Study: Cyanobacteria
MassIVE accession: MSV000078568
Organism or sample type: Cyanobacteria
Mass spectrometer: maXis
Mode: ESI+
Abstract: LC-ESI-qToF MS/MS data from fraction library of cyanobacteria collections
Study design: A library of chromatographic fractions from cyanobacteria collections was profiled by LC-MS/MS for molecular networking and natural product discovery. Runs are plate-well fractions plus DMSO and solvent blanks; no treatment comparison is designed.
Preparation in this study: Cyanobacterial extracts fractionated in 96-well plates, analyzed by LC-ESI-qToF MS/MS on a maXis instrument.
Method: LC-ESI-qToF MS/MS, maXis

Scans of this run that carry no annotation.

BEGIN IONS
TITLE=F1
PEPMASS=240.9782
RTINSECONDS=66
162.9742 999
180.9844 229
164.9695 133
202.0954 122
161.1343 100
230.1069 96
185.0915 93
163.0293 88
105.0686 85
141.1252 75
179.1383 75
181.1199 75
173.0808 74
177.1120 72
171.0241 71
222.8749 71
162.0526 69
163.9732 69
172.9630 69
178.9679 67
209.1515 67
207.9446 66
218.9827 66
239.0837 66
178.9466 63
181.1949 63
169.0909 61
96.9017 60
116.9670 58
239.1191 56
END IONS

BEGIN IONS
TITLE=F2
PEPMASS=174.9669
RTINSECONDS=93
106.9996 999
146.0073 692
116.0045 582
137.0014 453
97.9944 351
173.0779 175
156.9646 150
139.0059 139
117.0059 131
116.9775 119
115.9686 110
137.9990 106
125.0093 102
133.0120 97
108.9954 95
158.1186 95
158.9595 95
115.9857 93
158.0013 93
90.9873 86
98.9933 86
147.0027 86
85.0661 84
102.9481 84
146.9643 84
107.9975 82
124.9875 82
134.0076 82
150.0122 82
98.0965 75
137.0934 75
159.1653 75
98.9596 71
116.1208 71
130.1225 69
99.9916 66
END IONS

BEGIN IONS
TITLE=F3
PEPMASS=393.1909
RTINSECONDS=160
149.0234 999
167.0322 497
207.1465 331
390.6971 311
280.1226 285
306.1171 285
306.0544 264
121.0248 254
223.0936 254
279.1543 243
314.0042 243
254.9603 233
315.2607 233
156.9973 228
240.9832 228
331.2083 228
288.9941 217
314.2581 212
312.9825 207
333.1921 207
341.1685 207
356.2916 207
183.0924 202
334.8614 197
168.0614 191
209.1129 191
252.9530 191
331.3350 186
242.1089 181
269.0670 181
391.2223 160
330.8844 129
END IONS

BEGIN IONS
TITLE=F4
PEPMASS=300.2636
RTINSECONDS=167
257.2444 999
162.9756 951
223.0919 672
235.1608 581
140.1407 575
220.1399 515
240.9871 484
135.0792 400
258.2553 400
263.7259 400
217.0825 388
283.1778 382
179.1087 369
283.2917 369
297.6944 369
165.0565 357
276.0077 351
184.0573 345
203.0540 345
249.1126 345
267.0759 339
279.1671 333
253.0792 327
278.1773 321
175.0931 315
261.0723 315
285.2723 315
45.0375 309
115.0410 309
221.1112 309
225.2234 309
163.1091 303
175.0509 303
254.1078 303
150.0959 297
189.0937 297
END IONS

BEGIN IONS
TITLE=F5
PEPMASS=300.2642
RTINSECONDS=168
257.2459 999
223.0954 926
162.9726 708
140.1418 668
220.1016 589
264.2399 543
183.1002 509
275.2590 496
298.1299 496
208.1039 470
239.2335 463
263.7327 463
160.0914 430
193.1292 417
199.0924 417
205.0636 417
275.1917 417
141.0930 397
169.0713 397
141.1569 390
212.0928 390
219.8182 384
283.0606 377
144.9840 364
155.1996 364
244.2123 364
124.1154 357
222.1448 357
238.0050 357
129.0517 351
136.0918 344
259.2129 344
240.9878 337
107.0530 331
183.0760 331
209.1508 331
END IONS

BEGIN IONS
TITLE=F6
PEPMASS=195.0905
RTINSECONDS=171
179.1096 999
155.1128 366
177.0999 366
140.1421 360
167.0900 360
155.0410 354
153.0947 348
125.0883 341
161.0981 335
162.0992 335
153.0503 323
164.0635 323
67.0141 316
98.9760 316
121.1100 316
150.9992 310
165.0539 310
167.0694 304
175.0273 304
139.1099 285
113.9644 279
141.0505 279
148.0817 279
130.0710 273
178.0333 273
193.1154 273
193.1802 273
133.1045 267
186.0659 267
151.1054 261
180.1076 254
134.9775 248
174.9693 248
93.0723 242
132.0826 230
159.0833 223
END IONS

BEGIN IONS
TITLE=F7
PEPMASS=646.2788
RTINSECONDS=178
628.2990 999
630.2985 530
629.3006 519
276.1597 249
631.2977 202
244.1325 171
280.1096 145
224.0464 143
189.0806 94
116.0694 89
598.2719 83
281.1097 79
363.1860 79
177.0952 78
226.0426 78
263.1273 76
325.1312 76
308.1856 74
157.0997 68
596.2786 67
259.0567 61
436.6565 60
535.0646 60
235.1349 59
348.1844 59
143.0835 58
133.1003 57
175.0910 57
237.0182 57
343.1935 57
149.0983 56
345.1734 56
123.0782 55
184.0943 55
282.1382 55
347.1849 55
END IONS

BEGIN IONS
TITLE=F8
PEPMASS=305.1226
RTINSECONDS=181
233.1146 999
303.1575 941
173.1295 479
189.1269 468
303.0824 433
303.2293 433
203.1424 416
211.1467 387
226.1194 387
303.1177 387
217.1188 369
172.1203 346
239.0290 346
145.1090 341
123.1223 335
200.1585 335
125.0596 329
127.0749 317
285.1467 312
289.1906 312
257.1481 306
260.1407 306
167.1419 300
265.1581 300
129.0543 294
243.1362 294
234.9944 289
261.1207 289
263.1659 289
149.1324 283
207.0637 283
271.1865 283
285.2215 283
179.0654 277
236.1336 277
111.1309 271
END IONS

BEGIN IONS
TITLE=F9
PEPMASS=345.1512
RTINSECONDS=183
343.1497 999
343.0775 613
343.1175 606
327.1577 530
343.2221 469
282.1012 454
152.0774 447
152.1633 439
154.0592 431
237.0762 431
179.1079 424
213.0768 424
185.1202 416
265.0705 409
305.0772 409
335.1093 409
246.1415 401
277.1234 401
328.9525 394
328.1554 386
190.0613 378
269.1944 371
289.1770 371
139.0562 363
141.0508 363
203.0175 363
280.1194 363
285.2213 363
315.1599 363
220.9146 356
243.0947 356
281.1795 356
163.0789 348
257.1416 348
260.1305 348
273.1824 348
END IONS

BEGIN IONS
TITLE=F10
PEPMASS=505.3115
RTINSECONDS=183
503.2228 999
221.0842 747
305.1224 660
161.1029 553
464.1809 514
202.0716 505
281.1862 505
283.1684 495
137.1014 485
164.1072 485
183.1167 485
226.1237 485
364.9222 485
453.1123 485
371.1791 475
300.2376 456
446.9240 456
361.2103 446
399.1121 446
170.0770 436
199.0872 436
281.1403 436
360.2201 436
208.0698 427
209.0958 427
277.0539 427
397.1665 427
445.2219 427
463.1681 427
179.1053 417
221.1187 417
409.1807 417
443.1836 417
135.0726 408
156.0861 408
470.2396 408
END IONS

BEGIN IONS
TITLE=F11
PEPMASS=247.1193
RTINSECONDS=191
204.1091 999
203.1024 246
68.0822 182
187.1535 177
181.0798 168
105.0042 165
212.9912 165
205.1088 162
205.1380 153
245.1527 148
119.0539 145
245.1024 145
129.0858 142
205.0782 142
191.1051 139
101.0057 136
133.1093 136
165.0312 133
170.0380 133
192.0580 133
207.0978 133
162.9721 130
56.9072 127
171.1061 127
172.1280 127
174.1415 127
143.0833 125
147.1125 125
171.0541 125
229.1181 125
203.1425 122
207.1378 122
227.1661 122
146.0909 116
117.0928 113
152.9866 113
END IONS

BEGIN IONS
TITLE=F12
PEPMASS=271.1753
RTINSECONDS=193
203.1033 999
181.1199 528
255.1337 528
255.0865 512
124.9928 479
197.0595 462
207.2095 462
227.0522 437
162.0995 413
194.1069 413
201.0731 413
141.0649 396
163.1120 388
230.0816 388
245.1185 380
101.0197 371
165.1335 371
207.0998 371
217.1039 371
256.0322 371
256.1277 371
194.9868 363
199.1124 363
140.0457 355
223.0669 355
229.1258 355
187.1127 347
231.1392 347
127.0277 338
185.0118 322
243.1659 322
247.0805 322
204.1048 314
139.0725 305
149.0059 305
202.0914 305
END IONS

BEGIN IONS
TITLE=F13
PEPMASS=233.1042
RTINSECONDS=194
203.1044 999
181.1214 471
215.1414 319
227.1066 267
163.1112 210
189.0857 208
173.0560 182
182.1197 172
231.1361 166
221.0475 164
231.0987 164
145.0627 140
170.0587 129
94.9283 127
215.0417 127
230.1181 127
177.0725 125
187.0500 121
192.0773 121
185.1187 117
210.1183 117
223.1203 113
139.0795 111
231.0030 111
145.0969 109
205.1607 109
119.0902 107
133.1024 107
141.1334 107
191.0571 107
143.0880 105
162.9732 105
169.1413 105
202.1111 105
219.0679 105
226.1055 105
END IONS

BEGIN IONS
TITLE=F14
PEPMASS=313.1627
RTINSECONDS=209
233.1124 999
245.0784 647
261.1006 549
229.0792 516
311.2140 508
271.1830 483
285.9510 483
295.1826 483
93.0686 475
101.0057 475
131.0512 475
311.1266 475
277.0870 459
284.1167 459
285.1810 450
271.2715 426
289.1363 426
201.1308 418
258.9251 418
231.1102 409
171.0984 393
276.0809 393
280.1161 393
203.0061 385
235.1705 385
237.1589 385
245.1248 385
311.1667 385
175.0381 377
107.9655 368
207.1466 368
216.0673 368
254.2399 368
264.0477 360
267.1187 360
175.0723 352
END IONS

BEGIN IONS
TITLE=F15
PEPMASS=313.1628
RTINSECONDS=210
145.0682 999
166.0656 934
121.0643 901
207.0693 901
178.1319 852
201.0783 835
297.1768 787
131.0489 770
151.0778 754
158.1914 754
219.1849 737
267.1350 737
273.0607 721
275.2121 704
237.1437 672
185.1148 655
247.1322 655
91.0601 639
249.1512 639
254.0621 639
311.2566 639
149.0619 623
156.9700 623
177.0924 623
296.0596 623
311.1497 623
225.1284 606
131.0808 590
215.0244 573
248.1342 573
END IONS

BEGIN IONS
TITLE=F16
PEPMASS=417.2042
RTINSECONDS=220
415.2097 999
399.2137 314
371.1848 299
175.0699 237
337.0977 223
214.9895 199
189.1353 188
216.1114 188
178.1028 179
157.0997 170
160.0112 167
155.0885 164
195.0676 164
177.1375 161
381.2126 158
154.0939 152
325.7449 152
341.1657 152
345.1906 152
147.1175 149
153.0557 149
243.0483 149
191.1383 147
223.0672 147
284.7210 147
182.0118 141
395.1785 141
262.1565 138
289.1394 138
377.9805 138
155.0116 135
169.1183 132
189.0532 132
226.9805 132
233.1162 132
369.1808 132
END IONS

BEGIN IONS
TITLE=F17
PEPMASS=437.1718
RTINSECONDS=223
435.2280 999
434.2878 503
219.1383 382
140.0651 375
191.1497 355
305.1401 355
418.8260 355
434.2336 355
361.1729 349
402.2599 349
151.0195 335
290.1193 335
435.2762 335
276.1248 329
233.1147 322
210.1047 315
336.1164 308
406.3210 308
253.1438 302
315.1876 302
365.1133 302
421.2567 302
179.0419 295
190.9984 295
245.1909 295
382.0816 295
253.0773 288
133.0271 282
223.0736 282
253.1755 282
221.1223 275
328.1888 275
357.1623 275
357.2023 275
153.0511 268
239.1095 268
END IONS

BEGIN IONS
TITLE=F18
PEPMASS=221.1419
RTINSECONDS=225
161.1309 999
151.0773 859
133.0999 735
135.1170 363
149.0964 291
163.1133 286
162.1331 272
191.1471 272
155.0071 268
152.0789 263
163.9829 263
169.0852 259
184.1043 259
177.0639 254
191.0756 254
189.0647 245
124.9844 236
145.0994 236
167.0395 236
95.0994 232
159.1204 232
175.1441 223
180.9829 223
205.9862 223
116.9641 218
135.0453 213
97.9911 209
105.0699 204
143.0887 204
165.0918 204
107.0845 200
137.0902 200
91.0490 195
162.9711 195
178.9462 195
186.1484 195
END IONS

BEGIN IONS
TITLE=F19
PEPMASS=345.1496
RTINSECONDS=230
300.2043 999
285.1754 622
343.2184 575
311.2015 566
217.1547 537
147.1179 509
119.0892 500
151.1077 500
268.1093 500
230.1067 490
301.1903 490
150.1040 481
220.0881 481
287.9037 481
309.1474 481
217.1928 471
107.0475 462
178.9489 462
305.0853 462
194.0883 452
275.1174 452
220.1235 443
139.1107 434
187.1434 434
265.1169 434
121.0647 424
177.0877 424
285.0376 424
118.0232 415
309.1863 415
163.1151 405
177.0586 405
228.1879 405
322.9149 405
327.1612 405
342.1557 405
END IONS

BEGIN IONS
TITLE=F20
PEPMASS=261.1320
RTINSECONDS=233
259.1328 999
259.1710 970
200.1085 489
221.1611 446
211.0579 424
218.1118 417
227.1192 395
117.0718 388
228.0768 381
224.1153 374
191.1803 359
180.1034 352
241.0708 352
207.1704 345
151.1518 331
173.1433 323
203.1055 323
176.1384 316
193.0530 309
179.9672 302
196.9208 302
147.9470 295
259.2978 295
201.8661 288
182.1253 280
137.0577 273
162.9831 273
177.0931 273
184.9667 273
222.0082 273
122.9484 266
204.9766 266
250.0321 266
259.0931 259
187.1490 252
242.1286 252
END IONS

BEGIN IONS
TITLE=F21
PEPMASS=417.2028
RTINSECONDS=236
415.2061 999
331.1488 886
259.1631 765
415.1728 613
181.0873 515
233.1168 492
259.1296 492
345.1657 447
151.1028 424
181.1233 424
207.1015 416
179.1059 409
286.1554 394
193.0805 386
251.1385 386
319.1143 386
350.9011 386
247.1265 378
206.9669 371
326.1266 371
388.1204 371
399.2132 371
141.0560 363
150.0967 363
277.0317 363
319.1569 363
339.1953 363
355.2496 363
376.2234 363
165.0702 356
255.1393 356
306.1531 356
175.1467 348
177.0930 348
205.0847 348
273.2195 348
END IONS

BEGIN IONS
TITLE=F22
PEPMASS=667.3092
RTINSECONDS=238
345.1674 999
346.1743 393
347.1742 155
273.1487 146
349.1624 88
149.1401 72
445.1896 67
653.2448 67
165.0471 66
348.1814 66
325.1642 63
426.6733 63
208.1480 62
487.2204 62
183.0258 61
485.1713 59
177.0505 58
413.1887 58
420.2363 58
181.0899 57
303.1443 57
380.2364 57
329.2062 55
398.8947 53
136.0437 51
445.8827 51
328.1672 50
397.2034 50
344.1792 49
350.1894 49
551.5075 49
594.3671 49
653.4025 49
264.9774 47
317.1302 47
330.1601 47
END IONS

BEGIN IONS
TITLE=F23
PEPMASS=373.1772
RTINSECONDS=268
273.1044 999
220.9330 460
109.0650 446
95.0884 432
301.1483 432
158.9649 425
355.1806 418
259.1008 397
245.1492 383
307.9580 375
216.9392 361
121.0392 354
218.1014 340
273.1425 340
227.0936 333
329.1617 333
207.0657 326
230.9996 319
327.2115 319
148.1223 312
135.0023 305
178.1630 305
262.0689 305
333.2757 305
342.1432 305
288.9161 291
221.1151 283
353.1436 283
189.1262 276
204.0928 276
263.1072 276
284.1198 276
298.9423 276
147.0827 269
234.1100 269
280.1090 269
END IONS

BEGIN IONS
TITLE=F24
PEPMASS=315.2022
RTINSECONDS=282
313.2132 999
133.1056 335
267.2034 335
167.1097 298
297.1925 292
270.9240 271
275.0634 266
253.2123 255
268.0657 255
296.2890 255
109.0684 250
209.0805 250
237.1829 250
289.9557 250
295.2418 244
149.1455 239
263.8632 239
154.0677 234
172.0982 228
177.1256 228
227.1445 228
313.0815 223
201.1581 218
238.1308 218
158.1075 212
249.1848 212
295.9192 212
235.0760 207
280.9158 207
139.1087 202
155.1019 202
153.0222 197
153.0911 197
174.8948 191
257.0742 191
299.1904 191
END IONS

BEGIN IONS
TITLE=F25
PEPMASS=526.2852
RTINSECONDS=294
193.1676 999
326.1588 850
484.9234 805
400.7855 790
162.9103 775
203.1389 760
511.4186 730
191.0742 716
435.2751 716
227.0999 671
329.1773 671
481.1622 671
390.2352 656
181.1100 641
361.2473 626
477.1375 626
206.1192 611
270.1488 596
276.9350 596
318.2011 596
225.1191 581
329.9106 581
250.1631 567
437.2577 567
462.9827 567
199.0332 551
456.9779 551
165.0814 537
327.2594 537
428.8392 537
447.1413 537
460.8785 537
398.8875 522
434.2461 522
261.1377 432
END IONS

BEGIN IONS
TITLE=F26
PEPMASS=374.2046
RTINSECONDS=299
164.1075 999
346.2363 716
347.2425 515
359.2175 490
165.1086 459
348.2409 446
127.1094 415
231.2076 408
236.9044 389
173.0840 377
135.0667 364
121.0628 345
234.1254 345
335.7152 339
354.1927 339
305.9612 333
205.0919 320
256.9373 314
289.7766 314
307.8925 308
134.0625 301
156.1099 295
189.1562 295
353.1673 295
333.2441 289
353.0514 289
371.2304 289
130.1584 283
166.0777 283
171.1131 283
296.1456 283
345.2506 283
205.1175 276
287.1539 276
133.9873 270
261.0942 270
END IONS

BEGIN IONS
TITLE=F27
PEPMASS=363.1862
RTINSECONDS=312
361.2342 999
360.2179 327
271.2063 217
332.3114 206
205.1205 203
323.1970 199
221.1598 192
338.0236 192
360.1688 192
323.2108 185
251.0894 181
273.1498 181
293.1127 181
228.1778 178
185.0935 174
361.1683 174
261.1555 171
153.0570 167
265.2166 167
283.9026 167
223.1172 163
301.2218 163
338.9023 163
195.1502 160
213.1293 160
287.1575 160
289.2249 156
345.2084 156
300.1590 153
344.2311 153
361.1097 153
158.9611 149
222.1107 149
143.0846 146
131.0864 142
261.1812 142
END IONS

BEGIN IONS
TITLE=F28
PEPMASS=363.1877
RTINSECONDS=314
361.2347 999
147.0848 336
317.2008 289
299.2046 274
340.0863 239
133.9957 231
156.0378 220
181.1608 212
217.1006 208
144.1003 201
181.0992 201
311.1694 201
147.1162 197
226.9679 193
273.1825 193
361.1535 193
230.0904 185
236.1791 185
229.1918 181
285.1813 181
317.2362 181
118.0754 177
158.9847 177
235.1466 177
253.2031 177
284.2110 177
297.8740 177
340.7141 177
248.2437 174
276.2167 174
125.9231 170
293.1364 170
174.0986 166
343.1795 166
271.1996 162
237.1250 158
END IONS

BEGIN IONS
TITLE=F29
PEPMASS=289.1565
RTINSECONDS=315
287.1594 999
271.2462 975
154.9854 816
220.9412 731
105.8711 707
177.1097 707
121.0649 695
247.1629 646
160.1256 622
109.1079 609
248.1462 597
226.0572 585
253.2187 585
273.9424 585
137.0930 573
232.0926 561
272.2459 561
212.9423 549
261.9950 549
273.2611 549
91.0527 536
172.0460 536
133.0987 524
134.9763 524
158.1125 524
287.2412 524
116.1050 512
128.1073 500
271.1173 500
267.9940 487
273.2166 475
286.7592 463
169.0963 451
186.8804 451
219.0898 451
266.9494 451
END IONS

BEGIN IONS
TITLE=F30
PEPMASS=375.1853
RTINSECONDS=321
373.1934 999
233.1162 738
373.2350 624
249.1034 476
141.0688 464
123.1161 446
329.1706 446
287.2359 416
341.2073 398
119.0225 375
108.0509 351
221.0774 321
189.0500 309
294.2113 309
167.0897 303
235.1471 303
266.1187 303
93.0673 291
171.0250 279
176.0659 279
299.1601 279
352.1592 279
216.1434 274
347.2213 274
133.0643 268
195.1179 268
219.1466 268
107.0850 262
177.0945 262
263.1664 262
277.1310 262
349.2451 262
289.1763 256
219.1171 250
334.9435 250
359.2226 250
END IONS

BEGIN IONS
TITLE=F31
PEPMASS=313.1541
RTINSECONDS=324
311.1566 999
245.0530 920
271.1275 815
254.0715 802
166.9736 776
194.0757 762
158.0177 736
163.0525 736
129.1275 710
311.2231 697
273.2285 684
278.9386 684
107.9658 591
144.1024 591
179.1123 591
311.2586 591
236.9075 578
227.1508 565
273.1167 565
272.1628 552
158.9596 486
237.1127 486
293.1977 486
134.1063 473
247.2446 473
271.1701 473
END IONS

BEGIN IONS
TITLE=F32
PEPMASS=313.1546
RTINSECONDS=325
161.0994 999
221.8262 964
145.0264 946
198.9154 929
311.0082 894
268.2585 841
190.0085 824
235.2414 824
288.9205 806
195.1780 789
283.1722 789
311.2533 789
267.1353 771
273.2137 771
308.0116 771
181.1154 736
252.0237 736
243.9362 718
271.2621 718
266.1832 701
271.1605 701
219.1728 684
133.9774 666
289.9090 666
159.1203 648
237.1221 648
251.1967 648
311.1908 648
214.9161 631
234.0465 631
183.0730 613
END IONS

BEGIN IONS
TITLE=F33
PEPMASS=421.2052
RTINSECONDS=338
419.2324 999
151.0835 825
236.0958 814
321.1451 619
331.1686 619
287.1700 608
157.1953 586
191.0708 586
349.1354 554
163.0495 543
129.9855 532
158.9591 532
361.1954 532
169.1089 521
189.1283 521
243.2023 521
275.1676 521
146.9809 510
216.9211 510
230.9991 510
234.1187 510
328.9091 510
337.1535 510
388.6906 500
283.0908 489
363.1419 489
271.1169 478
284.1196 478
288.9295 467
209.1147 456
292.1160 456
316.1482 456
336.1446 456
419.1842 456
167.0786 445
336.9586 445
END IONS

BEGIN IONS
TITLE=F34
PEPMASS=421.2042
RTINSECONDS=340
419.2324 999
291.1280 447
321.1468 320
149.0285 309
340.2502 309
163.1128 298
283.2044 298
403.1216 298
387.6905 287
294.9335 281
400.2263 270
419.2845 270
373.1638 265
276.1264 259
219.1393 254
331.2443 254
343.2298 254
221.1203 248
389.2711 243
192.0704 237
286.1488 237
357.2953 237
377.2503 237
205.1111 232
359.1784 232
381.0040 232
386.1913 232
185.0834 226
235.0999 226
416.1988 226
216.9209 221
235.1701 221
248.1299 221
268.7431 221
370.3170 221
357.1937 215
END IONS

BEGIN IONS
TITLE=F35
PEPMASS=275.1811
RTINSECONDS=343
191.1433 999
192.1440 248
135.0799 234
257.1896 229
145.1012 218
239.1789 186
107.0867 163
171.1168 158
181.1226 142
273.1890 135
159.1137 129
189.1288 124
135.1177 115
111.1183 112
169.1034 106
122.9525 105
137.1414 103
156.0867 103
201.1178 97
233.9629 97
234.2552 97
138.1008 96
177.0932 94
161.0960 92
227.2246 92
124.0316 90
176.1159 90
218.1651 90
109.0691 89
218.9152 89
213.1586 87
153.0930 85
123.0774 83
137.1227 83
199.1472 83
107.1048 80
END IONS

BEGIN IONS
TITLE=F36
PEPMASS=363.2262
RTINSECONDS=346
361.1600 999
297.1837 797
361.2287 682
226.9508 672
129.0862 605
321.9195 567
273.1844 528
309.2927 500
135.1145 490
299.1974 490
205.1963 471
229.1966 471
237.8659 471
286.3134 471
277.0825 461
347.2613 451
112.0896 442
134.9596 442
164.1104 442
173.0961 432
285.1362 432
345.2461 432
214.0871 423
240.0437 423
281.1870 423
303.2334 423
341.2415 423
141.0914 413
151.0773 413
204.1430 413
223.1397 413
249.1871 413
279.1832 413
350.1951 413
151.1091 403
276.1426 403
END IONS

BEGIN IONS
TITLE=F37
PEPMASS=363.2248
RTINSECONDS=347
361.1642 999
361.2331 344
226.9560 207
345.2336 200
297.1860 169
107.9672 135
285.1259 126
215.1539 118
273.1798 112
329.2485 112
105.0695 110
205.1221 107
196.1203 103
288.9287 103
137.0621 101
275.2140 101
118.0704 99
265.1954 99
343.2222 99
227.1765 97
155.0938 95
176.9527 95
327.1135 95
126.0609 93
177.0215 93
217.1550 93
218.9504 93
225.1040 93
261.1345 93
275.1216 93
283.1536 93
286.3065 93
298.1920 93
305.2498 93
333.9800 93
228.1854 91
END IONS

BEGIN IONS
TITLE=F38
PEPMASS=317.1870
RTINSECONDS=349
315.2252 999
315.1565 281
315.1047 101
109.1011 57
268.0576 54
193.1634 48
224.0468 45
152.9869 44
271.0764 43
297.2095 43
193.0873 42
249.1866 42
105.0898 41
163.0742 41
211.1706 41
135.1189 40
237.0314 40
163.1123 39
245.0076 39
181.0872 38
215.9834 38
250.1802 38
273.1806 38
314.2497 38
171.1171 37
178.1271 37
219.1020 37
273.2135 37
207.1503 36
239.1436 36
274.1484 36
90.0675 36
145.1043 36
175.0807 36
169.0177 35
251.1096 35
END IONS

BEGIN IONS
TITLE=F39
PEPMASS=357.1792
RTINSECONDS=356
275.1998 999
337.2594 943
133.0636 830
355.2585 773
310.2415 746
339.0831 746
153.0953 718
315.2738 703
355.2063 703
147.0767 689
319.2364 661
244.0619 647
311.1635 647
147.1177 633
317.2803 633
290.8869 619
339.1967 619
135.1144 605
161.1362 591
150.0941 577
150.9779 577
295.1652 577
109.9592 563
121.1059 563
148.9845 563
222.9285 563
251.1350 548
249.8595 535
258.9395 535
273.1874 535
309.2364 535
339.1674 535
251.1602 521
281.1447 506
314.2994 506
332.2148 506
END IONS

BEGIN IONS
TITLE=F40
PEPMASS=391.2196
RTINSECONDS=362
389.2634 999
388.2534 818
181.0796 692
149.0244 469
346.1666 403
274.1194 349
138.0634 337
359.6761 331
294.0453 325
373.2057 313
235.1332 307
369.2108 301
173.0125 295
217.1590 295
279.1633 295
333.9549 289
351.2014 289
209.1489 283
313.1786 283
371.2324 283
201.0473 277
236.0709 277
166.0869 271
197.0132 265
177.1647 259
325.1768 259
336.1002 259
131.0825 253
206.1067 253
338.0328 253
160.9091 247
167.0345 247
309.9020 247
288.1718 241
344.2477 241
293.9464 235
END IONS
